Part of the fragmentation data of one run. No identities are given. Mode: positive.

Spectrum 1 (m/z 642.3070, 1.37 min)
abundant (>50%): [642.3077]
less abundant (10-50%): [526.2594, 582.2831]
low abundance (<10%): [104.1085, 282.0359, 296.0530, 343.1765, 343.1925, 463.1938, 467.1852, 477.1870, 479.1906, 523.2213, 625.2244]

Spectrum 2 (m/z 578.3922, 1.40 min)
abundant (>50%): [520.3397]
less abundant (10-50%): [184.0728, 578.3923]
low abundance (<10%): [451.1663, 502.3313, 561.2708]

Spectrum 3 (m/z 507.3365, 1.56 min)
abundant (>50%): [507.3336]
less abundant (10-50%): [184.0724, 496.3452]
low abundance (<10%): [86.1010, 88.1107, 104.1068, 105.0730, 146.9813, 203.1734, 240.1005, 249.1127, 250.1206, 267.1585, 267.1691, 279.0519, 285.1654, 313.2693, 314.2773, 327.1862, 339.2586, 366.2679, 387.2101, 405.2195, 425.1543, 447.1374, 447.1813, 459.2270, 459.2583, 462.1906, 462.2862, 478.3369, 490.2275, 496.3169, 497.3406]

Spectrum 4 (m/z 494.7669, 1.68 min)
abundant (>50%): [184.0694, 431.1831, 463.7623, 473.2717]
less abundant (10-50%): [88.1150, 104.1097, 124.9978, 472.7589]
low abundance (<10%): [64.9789]

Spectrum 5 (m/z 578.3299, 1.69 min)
abundant (>50%): [578.3314]
less abundant (10-50%): [518.3191, 520.3383]
low abundance (<10%): [104.1071, 146.9733, 176.9775, 184.0737, 221.0063, 239.0204, 262.0863, 266.0594, 284.0779, 306.0941, 359.1860, 459.2528, 462.2781, 462.2989, 475.2324, 475.2462, 478.3187, 478.3542, 480.2976, 519.2559, 526.3071, 560.2962]

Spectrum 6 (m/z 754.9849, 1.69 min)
abundant (>50%): [496.3388, 518.3210, 754.9897]
less abundant (10-50%): [459.2462]
low abundance (<10%): [104.1076, 184.0731, 478.3343, 497.3399, 519.3282]

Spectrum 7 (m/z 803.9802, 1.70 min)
abundant (>50%): [518.3193, 773.9584, 803.9921]
less abundant (10-50%): [104.1064, 459.2576, 534.2781, 773.9827]
low abundance (<10%): [496.3403, 702.3132, 774.4648]

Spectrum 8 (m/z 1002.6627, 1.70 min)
abundant (>50%): [1002.6630]
less abundant (10-50%): [991.6711]
low abundance (<10%): [104.1080, 184.0722, 459.2475, 478.3252, 496.3389, 510.3550, 518.3227, 754.9944, 757.3956, 992.6780, 999.4271]

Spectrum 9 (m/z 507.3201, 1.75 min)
abundant (>50%): [496.3393, 507.3261]
less abundant (10-50%): [104.1072, 184.0729, 459.2481, 478.3277]
low abundance (<10%): [313.2739, 462.2836]

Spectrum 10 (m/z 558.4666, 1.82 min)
abundant (>50%): [281.2476, 317.2681, 523.4361]
less abundant (10-50%): [207.1729, 225.1850, 245.2260, 263.2367, 299.2582, 505.4256, 541.4490, 558.4617]
low abundance (<10%): [127.1127, 133.1008, 151.1108, 189.1635, 253.2518, 261.2062, 415.2044, 469.4055, 487.4135]

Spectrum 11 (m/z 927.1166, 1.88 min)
abundant (>50%): [502.3422, 518.3243, 544.3332, 786.9601, 786.9826]
less abundant (10-50%): [104.1079, 459.2607, 485.2612, 518.3005, 519.3326, 532.3329, 534.2872, 647.4175, 786.4682, 786.4999, 787.4670]
low abundance (<10%): [545.3430, 732.3110]

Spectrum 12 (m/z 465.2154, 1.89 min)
abundant (>50%): [235.1474, 331.1447]
less abundant (10-50%): [119.0840, 131.0841, 197.0723, 220.1252, 237.1636, 281.1088, 299.1227, 313.1375, 448.3434, 465.2177]
low abundance (<10%): [145.1018, 167.0598, 193.0994, 195.1166, 209.1267, 222.1393, 223.1524, 225.0680, 234.1441, 259.0095, 394.3138, 405.1975]

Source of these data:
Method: positive mode
Run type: pooled QC
Data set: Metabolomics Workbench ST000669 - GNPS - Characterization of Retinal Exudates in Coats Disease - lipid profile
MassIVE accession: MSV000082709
